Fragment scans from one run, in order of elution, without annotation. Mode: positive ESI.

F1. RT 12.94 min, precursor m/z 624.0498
478.001, 6
540.020, 12
622.046, 100

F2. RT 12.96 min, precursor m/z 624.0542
393.983, 4
478.006, 5
540.024, 11
558.035, 5
622.051, 100

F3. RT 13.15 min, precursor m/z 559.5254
140.903, 6
157.108, 7
158.967, 8
190.903, 7
208.952, 7
235.207, 9
241.047, 8
284.812, 6
285.816, 7
296.979, 6
312.953, 8
340.062, 6
393.139, 8
415.269, 8
450.077, 7
515.470, 8
553.651, 7
559.524, 100

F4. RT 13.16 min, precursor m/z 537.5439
149.875, 9
264.269, 20
265.134, 7
270.328, 7
281.298, 11
282.284, 100
282.344, 7
283.291, 20
299.311, 15
300.312, 6
308.328, 7
310.342, 8
358.208, 8
371.163, 7
477.497, 8
534.838, 7
535.330, 34
535.406, 7

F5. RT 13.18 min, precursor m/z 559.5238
184.889, 9
193.085, 7
201.206, 10
210.189, 7
217.083, 7
221.123, 8
223.164, 11
233.080, 7
258.946, 11
267.173, 7
335.178, 7
346.111, 9
376.251, 9
389.247, 6
393.092, 6
515.416, 6
539.002, 7
559.523, 100

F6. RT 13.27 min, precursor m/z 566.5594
224.239, 4
236.240, 13
244.964, 4
252.271, 11
264.272, 100
265.276, 14
266.281, 8
282.281, 19
283.283, 6
284.300, 5
292.306, 11
293.311, 5
310.314, 5
530.539, 4
548.548, 5

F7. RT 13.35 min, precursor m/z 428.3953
139.036, 4
151.151, 4
158.965, 4
165.093, 4
166.989, 4
180.877, 4
199.036, 4
232.072, 4
287.699, 5
294.952, 4
295.236, 5
309.185, 4
331.319, 4
358.198, 4
371.141, 5
412.360, 4
426.485, 4
428.396, 100

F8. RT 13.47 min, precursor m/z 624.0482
393.979, 5
478.000, 6
540.019, 14
558.030, 4
622.045, 100

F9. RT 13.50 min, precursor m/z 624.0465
478.001, 5
540.017, 13
558.030, 4
622.044, 100

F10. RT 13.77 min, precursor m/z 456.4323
129.035, 8
190.009, 8
247.102, 9
247.252, 7
252.206, 7
252.980, 9
279.171, 6
287.246, 6
288.164, 8
319.003, 10
319.265, 10
327.233, 7
344.236, 7
389.150, 7
406.904, 8
411.322, 6
412.319, 6
456.432, 100

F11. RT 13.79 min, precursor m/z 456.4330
116.057, 15
184.887, 11
191.118, 16
211.098, 11
255.062, 12
289.258, 13
299.200, 12
315.265, 11
343.182, 9
344.240, 10
381.930, 12
391.180, 9
402.186, 11
411.073, 11
427.249, 9
453.446, 10
454.403, 12
456.433, 100

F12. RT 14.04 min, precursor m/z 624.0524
331.964, 9
351.967, 4
478.004, 6
540.024, 16
541.026, 4
558.033, 7
622.049, 100

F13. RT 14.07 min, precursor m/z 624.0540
393.983, 4
413.990, 6
456.002, 6
476.007, 5
478.008, 5
540.026, 17
558.033, 5
622.051, 100
624.059, 5

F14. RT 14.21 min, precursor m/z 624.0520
331.967, 5
415.988, 6
476.006, 6
478.005, 5
540.024, 16
558.034, 8
622.051, 100

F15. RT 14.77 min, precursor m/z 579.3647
170.966, 8
184.071, 10
184.892, 8
215.049, 12
293.175, 11
319.225, 9
327.254, 10
328.245, 9
335.087, 8
349.209, 8
373.247, 8
374.037, 8
447.328, 10
508.885, 8
522.203, 12
547.370, 11
577.456, 12
579.365, 100

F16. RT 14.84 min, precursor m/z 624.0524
247.941, 4
415.980, 5
478.001, 9
540.020, 15
622.045, 100
624.043, 4

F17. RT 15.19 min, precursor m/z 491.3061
126.028, 7
139.055, 7
158.970, 7
203.032, 12
214.098, 9
218.051, 7
240.070, 9
249.081, 10
313.143, 7
337.125, 10
358.144, 11
361.330, 8
365.035, 7
406.182, 8
447.269, 8
488.295, 8
489.312, 7
491.302, 100

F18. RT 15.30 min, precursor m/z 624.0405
291.946, 6
393.974, 7
395.975, 6
456.000, 7
477.998, 7
540.017, 12
541.026, 4
558.029, 7
622.039, 100
624.041, 4

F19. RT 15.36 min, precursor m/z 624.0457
269.942, 5
393.976, 9
413.981, 7
455.993, 5
476.005, 5
477.994, 8
540.016, 18
541.020, 6
558.027, 5
622.038, 100
624.041, 6

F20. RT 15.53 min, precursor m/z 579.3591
169.082, 6
171.008, 6
193.125, 8
238.952, 6
281.113, 6
307.110, 6
315.192, 7
327.228, 8
373.237, 12
378.276, 10
429.302, 9
441.212, 7
448.234, 6
536.501, 7
576.336, 8
576.417, 8
577.410, 6
579.358, 100

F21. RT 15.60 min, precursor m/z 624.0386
269.934, 4
291.943, 5
331.962, 6
351.966, 4
393.970, 5
540.012, 17
558.023, 8
622.037, 100
622.132, 5
624.046, 5

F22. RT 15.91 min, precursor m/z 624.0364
393.979, 5
413.984, 4
477.987, 5
540.011, 10
541.013, 4
558.021, 8
622.031, 100
622.149, 5

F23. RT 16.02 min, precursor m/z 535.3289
140.044, 11
162.998, 8
181.049, 8
190.046, 12
227.111, 12
401.193, 11
401.324, 11
431.019, 7
431.093, 7
449.221, 10
467.172, 9
467.223, 8
517.222, 8
532.266, 9
532.401, 19
533.340, 11
533.413, 7
535.329, 100

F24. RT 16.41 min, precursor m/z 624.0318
477.988, 5
540.005, 13
622.028, 100

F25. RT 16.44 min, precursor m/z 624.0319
477.988, 5
540.005, 11
622.029, 100

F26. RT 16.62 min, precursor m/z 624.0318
477.988, 4
540.004, 11
622.028, 100

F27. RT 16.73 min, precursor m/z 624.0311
477.987, 5
540.004, 12
622.029, 100

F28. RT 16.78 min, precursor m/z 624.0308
477.987, 5
540.004, 13
558.015, 4
622.029, 100

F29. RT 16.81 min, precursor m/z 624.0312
477.986, 5
540.004, 12
622.028, 100

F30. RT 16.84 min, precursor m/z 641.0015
125.987, 11
186.921, 12
355.361, 13
371.963, 11
411.873, 13
412.862, 11
462.717, 11
479.095, 12
493.503, 13
518.011, 12
539.999, 12
542.003, 12
582.020, 15
583.018, 12
602.017, 100
602.086, 19
603.023, 17
605.631, 14

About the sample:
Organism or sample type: Homo sapiens
Acquired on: maXis
Preparation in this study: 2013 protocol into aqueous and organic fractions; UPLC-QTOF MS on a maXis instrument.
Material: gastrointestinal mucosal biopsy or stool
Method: organic extract, maXis
Dataset: Human dataset
